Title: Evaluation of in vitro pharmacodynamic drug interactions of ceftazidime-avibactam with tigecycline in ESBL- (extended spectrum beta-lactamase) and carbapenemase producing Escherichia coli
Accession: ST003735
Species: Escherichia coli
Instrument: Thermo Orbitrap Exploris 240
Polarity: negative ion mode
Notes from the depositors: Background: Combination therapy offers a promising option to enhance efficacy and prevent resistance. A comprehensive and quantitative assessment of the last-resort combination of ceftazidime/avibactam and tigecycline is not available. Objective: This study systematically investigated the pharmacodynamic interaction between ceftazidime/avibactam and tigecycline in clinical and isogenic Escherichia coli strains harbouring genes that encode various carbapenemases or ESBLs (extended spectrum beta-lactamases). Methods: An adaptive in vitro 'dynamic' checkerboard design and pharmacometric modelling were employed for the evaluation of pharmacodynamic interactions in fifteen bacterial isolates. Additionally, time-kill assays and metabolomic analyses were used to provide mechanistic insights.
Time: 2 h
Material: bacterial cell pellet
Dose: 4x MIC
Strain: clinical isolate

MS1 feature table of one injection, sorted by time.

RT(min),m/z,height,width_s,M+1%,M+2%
13.43,156.9910,3.9e5,7,-,-
13.48,155.0019,6.5e5,6,-,-
13.48,136.8633,5.5e4,15,-,-
13.49,96.9602,7.9e5,4,-,-
13.49,179.0383,1.7e5,16,-,-
13.52,134.8948,8.7e5,21,-,-
13.52,170.8334,9.6e4,11,-,-
13.52,191.0199,8.0e4,4,-,-
13.52,216.9096,6.8e4,6,-,-
13.52,168.8364,5.6e4,12,-,-
13.52,284.9197,5.3e4,10,-,-
13.53,96.9602,9.7e5,6,-,-
13.53,116.9286,6.8e5,28,-,-
13.53,272.8833,6.1e5,11,-,-
13.53,273.8832,1.2e5,9,-,-
13.53,350.8609,7.7e4,11,30,-
13.55,172.8302,5.5e4,9,-,-
13.55,200.9453,4.9e4,13,-,-
13.57,196.9026,5.5e4,11,-,-
13.58,65.0146,1.6e5,25,-,-
13.59,155.0019,6.3e5,6,-,-
13.59,83.0251,4.2e5,12,-,-
13.59,106.0412,1.9e5,3,-,-
13.61,61.0181,2.0e6,9,-,-
13.62,146.9661,4.9e5,5,-,-
13.62,136.8634,5.1e4,23,-,-
13.69,690.5063,4.7e4,28,-,-
13.73,61.0181,2.0e6,4,-,-
13.73,155.0019,6.3e5,4,-,-
13.73,73.0295,4.7e5,41,-,-
13.73,179.0383,1.7e5,17,-,-
13.74,141.0171,1.8e6,16,-,-
13.74,146.9661,6.9e5,8,-,-
13.75,83.0251,4.0e5,3,-,-
13.77,61.0206,5.2e4,4,-,-
13.79,83.0251,4.1e5,3,-,-
13.80,146.9661,7.0e5,11,-,-
13.82,61.0181,2.0e6,8,-,-
13.89,61.0206,6.3e4,9,-,-
13.90,119.0171,2.2e5,47,7,-
